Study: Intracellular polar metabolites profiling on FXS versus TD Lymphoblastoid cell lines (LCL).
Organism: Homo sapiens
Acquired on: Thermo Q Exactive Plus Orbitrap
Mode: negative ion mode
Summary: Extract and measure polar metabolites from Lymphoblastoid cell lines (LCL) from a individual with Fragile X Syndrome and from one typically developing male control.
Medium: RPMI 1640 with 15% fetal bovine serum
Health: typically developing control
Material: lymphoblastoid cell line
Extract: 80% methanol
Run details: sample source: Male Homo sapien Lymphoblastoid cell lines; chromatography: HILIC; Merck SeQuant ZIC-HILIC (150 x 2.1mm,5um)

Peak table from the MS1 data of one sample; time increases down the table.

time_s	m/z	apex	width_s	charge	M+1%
114	327.254	1.0e5	13	-	-
114	446.073	8.7e4	10	-	-
114	295.137	8.5e4	9	-	-
114	697.292	8.3e4	9	-	-
114	327.233	8.2e4	11	-	-
114	323.169	7.2e4	9	-	-
114	401.210	6.9e4	7	-	-
114	315.137	6.3e4	6	-	-
114	344.244	5.5e4	9	-	-
114	341.180	5.0e4	9	-	-
114	534.490	4.9e4	10	-	-
114	539.525	4.3e4	7	-	-
116	358.224	3.1e5	8	1	21
116	722.515	2.2e5	16	1	49
116	301.239	1.3e5	9	-	-
116	291.200	1.0e5	13	-	-
116	329.270	1.0e5	9	-	-
116	738.509	8.2e4	10	-	-
116	341.270	6.6e4	15	-	-
116	355.250	4.8e4	10	-	-
116	524.277	4.7e4	6	-	-
116	402.214	4.6e4	6	-	-
116	250.145	4.5e4	6	-	-
116	313.165	3.2e5	17	1	19
116	279.233	2.6e5	11	1	20
116	385.215	2.2e5	7	1	20
116	321.220	1.6e5	8	-	-
116	388.156	1.2e5	10	1	34
116	343.168	1.1e5	10	-	-
116	399.158	9.6e4	9	-	-
116	593.131	8.1e4	9	-	-
116	431.200	7.8e4	7	-	-
116	268.200	7.7e4	9	-	-
116	287.106	7.7e4	10	-	-
116	596.335	6.7e4	11	1	43
116	437.215	4.4e4	11	-	-
117	766.542	4.6e5	20	1	51
117	253.218	2.3e5	61	-	-
117	868.573	2.1e5	13	1	47
117	305.189	1.8e5	9	-	-
117	341.234	1.5e5	9	1	29
117	307.205	1.5e5	9	-	-
117	357.184	1.3e5	9	-	-
117	750.546	1.3e5	26	-	-
117	742.542	1.3e5	29	-	-
117	749.533	1.2e5	13	-	-
117	716.526	1.2e5	20	-	-
117	325.158	1.1e5	9	-	-
117	538.521	9.3e4	9	-	-
117	372.203	8.6e4	9	-	-
117	393.190	4.8e4	7	-	-
117	241.217	3.9e5	13	1	19
117	282.252	3.1e5	11	-	-
117	281.143	3.1e5	6	-	-
117	343.249	2.0e5	9	1	17
117	228.089	1.6e5	4	-	-
117	239.105	1.4e5	6	-	-
117	237.089	1.3e5	4	-	-
117	252.101	1.1e5	7	-	-
117	229.084	9.9e4	7	-	-
117	226.073	9.9e4	7	-	-
117	256.164	8.9e4	13	-	-
117	251.105	7.6e4	7	-	-
117	259.119	7.6e4	7	-	-
117	267.233	7.1e4	13	-	-
117	483.261	6.5e4	23	-	-
117	283.147	6.5e4	6	-	-
117	337.331	5.6e4	7	-	-
117	564.537	5.3e4	7	-	-
117	508.474	4.7e4	7	-	-
117	379.214	4.6e4	11	-	-
117	483.224	4.5e4	7	-	-
117	369.229	4.2e4	14	-	-
118	267.197	3.8e5	9	-	-
118	360.240	3.6e5	9	1	17
118	202.073	3.3e5	9	-	-
118	225.089	2.6e5	3	-	-
118	210.078	2.5e5	4	-	-
118	216.089	2.4e5	4	-	-
118	842.557	2.4e5	16	1	52
118	158.046	2.2e5	4	-	-
118	116.024	2.1e5	4	-	-
118	183.067	2.1e5	7	-	-
118	223.207	1.9e5	6	-	-
118	870.588	1.8e5	17	1	57
118	793.545	1.7e5	16	-	-
118	295.228	1.7e5	9	-	-
118	174.078	1.6e5	6	-	-
118	147.030	1.5e5	6	-	-
118	158.072	1.4e5	4	-	-
118	255.101	1.1e5	9	-	-
118	285.171	1.1e5	19	-	-
118	513.308	8.9e4	13	-	-
118	225.186	8.2e4	16	-	-
118	313.203	7.8e4	11	-	-
118	411.323	7.4e4	7	-	-
118	305.140	7.1e4	14	-	-
118	335.187	6.6e4	13	-	-
118	304.065	6.0e4	7	-	-
119	249.186	1.8e5	9	-	-
